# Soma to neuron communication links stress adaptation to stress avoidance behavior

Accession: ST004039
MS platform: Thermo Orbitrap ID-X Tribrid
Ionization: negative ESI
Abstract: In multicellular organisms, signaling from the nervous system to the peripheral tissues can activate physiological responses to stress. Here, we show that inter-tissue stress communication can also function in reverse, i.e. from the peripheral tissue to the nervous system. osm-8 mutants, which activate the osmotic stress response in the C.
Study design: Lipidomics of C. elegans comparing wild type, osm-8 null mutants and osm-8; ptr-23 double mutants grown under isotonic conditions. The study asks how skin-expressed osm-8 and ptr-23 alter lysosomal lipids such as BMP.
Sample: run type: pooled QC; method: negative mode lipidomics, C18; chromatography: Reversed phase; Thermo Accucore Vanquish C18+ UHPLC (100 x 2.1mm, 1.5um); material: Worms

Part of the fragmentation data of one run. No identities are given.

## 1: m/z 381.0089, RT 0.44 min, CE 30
61.9883 29
75.9290 16
84.1017 17
88.0986 15
217.0031 100
228.8068 16
252.9743 20

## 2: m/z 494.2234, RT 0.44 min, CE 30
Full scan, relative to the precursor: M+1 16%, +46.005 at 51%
61.9882 100
62.1575 20
88.6013 20
102.9274 16
162.3463 19
195.8798 20

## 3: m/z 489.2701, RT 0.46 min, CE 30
59.0139 100
61.9883 81
160.0338 59
168.1367 54

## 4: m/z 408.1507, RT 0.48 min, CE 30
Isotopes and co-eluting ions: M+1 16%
61.9884 100
83.9456 26
102.8639 30
158.9134 27

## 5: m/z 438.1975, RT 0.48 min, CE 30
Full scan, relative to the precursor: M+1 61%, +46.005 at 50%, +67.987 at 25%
52.6831 30
61.9884 100
67.0799 31
94.9392 31
160.4706 31

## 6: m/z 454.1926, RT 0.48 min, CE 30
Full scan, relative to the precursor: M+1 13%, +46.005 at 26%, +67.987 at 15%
52.4968 19
54.7033 18
61.9883 100
99.1618 18
110.8077 20
139.8886 18
145.9754 21

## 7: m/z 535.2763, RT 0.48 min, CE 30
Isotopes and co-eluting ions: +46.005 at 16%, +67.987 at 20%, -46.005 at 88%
61.9884 100
106.8797 67
112.0574 63
179.1359 56

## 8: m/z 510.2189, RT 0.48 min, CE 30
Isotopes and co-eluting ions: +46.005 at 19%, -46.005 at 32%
61.9884 100
138.0202 19
146.9035 21
380.0349 22

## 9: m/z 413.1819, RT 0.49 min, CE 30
59.0139 100
290.2403 75
315.0928 66
371.1646 78
372.9268 67

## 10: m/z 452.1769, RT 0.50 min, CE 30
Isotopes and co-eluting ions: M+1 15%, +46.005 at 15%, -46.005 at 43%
50.2700 17
50.4172 15
50.6680 16
59.6643 18
61.9881 100
83.3720 16
87.3452 16

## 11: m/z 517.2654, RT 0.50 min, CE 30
59.0138 100
61.9886 43
164.1230 44
166.1824 42
362.7164 39

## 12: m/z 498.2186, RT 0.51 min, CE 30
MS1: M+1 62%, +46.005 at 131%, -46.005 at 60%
58.8057 21
59.7445 24
61.9883 100
63.6555 19
69.3177 21
113.9277 19
150.3526 20
426.5761 19

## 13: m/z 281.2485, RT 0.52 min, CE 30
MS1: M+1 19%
281.1411 1
281.1829 1
281.2487 100
281.3119 1
281.3303 1

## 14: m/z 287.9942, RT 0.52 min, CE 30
59.0138 100
86.8782 12
148.9140 9
203.9749 10
227.9714 23
235.9154 10
278.9804 11
279.1747 10

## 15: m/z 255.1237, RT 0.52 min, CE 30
255.1625 1
255.1971 11
255.2326 100
255.2597 2

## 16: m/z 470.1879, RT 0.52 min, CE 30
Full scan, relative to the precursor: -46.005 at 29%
54.0772 18
61.9881 100
133.1294 18
167.9237 19
453.1737 16
458.5523 21

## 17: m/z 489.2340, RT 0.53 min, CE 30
56.1991 73
151.3477 94
212.3818 80
280.4401 82
349.3912 100

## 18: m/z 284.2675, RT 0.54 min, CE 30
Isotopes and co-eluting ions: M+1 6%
59.0141 12
61.4608 11
74.7987 11
88.6292 10
212.2954 9
284.2675 100

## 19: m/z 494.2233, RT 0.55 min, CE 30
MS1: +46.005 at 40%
61.9883 100
331.3425 20

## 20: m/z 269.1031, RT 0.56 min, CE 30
122.8539 71
143.0712 100

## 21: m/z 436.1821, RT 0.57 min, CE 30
61.9884 100
70.8118 19
75.0303 21
89.1473 18
208.8123 20

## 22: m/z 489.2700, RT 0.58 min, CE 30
56.8937 51
59.0138 96
61.9882 100
100.9339 53
145.8999 58
348.9748 53
398.2859 52

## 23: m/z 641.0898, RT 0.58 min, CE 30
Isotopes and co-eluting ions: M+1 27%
76.2469 47
78.4696 59
94.9968 100
158.9754 57
343.5101 50
543.0583 82

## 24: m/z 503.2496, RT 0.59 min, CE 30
61.9881 100
62.9482 95
105.9836 97
172.1918 91

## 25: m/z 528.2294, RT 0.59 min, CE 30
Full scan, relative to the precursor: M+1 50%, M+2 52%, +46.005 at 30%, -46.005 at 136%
61.9883 100
129.1484 28
368.8066 31
442.6578 34

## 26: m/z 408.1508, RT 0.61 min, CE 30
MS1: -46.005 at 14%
61.9882 100
162.0335 28
219.9899 38
344.0393 29

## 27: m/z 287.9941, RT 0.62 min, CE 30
59.0137 100
85.8984 11
195.9868 15

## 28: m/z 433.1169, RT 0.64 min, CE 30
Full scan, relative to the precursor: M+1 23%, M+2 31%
59.0138 100
61.9883 42
83.0259 29
284.9749 100
428.9363 32

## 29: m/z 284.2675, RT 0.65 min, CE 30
52.0825 9
59.0138 45
78.0808 10
274.2309 9
284.2668 100

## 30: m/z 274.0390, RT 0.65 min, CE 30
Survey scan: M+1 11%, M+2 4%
87.0082 3
89.0101 3
135.1612 3
240.0149 3
274.0391 100
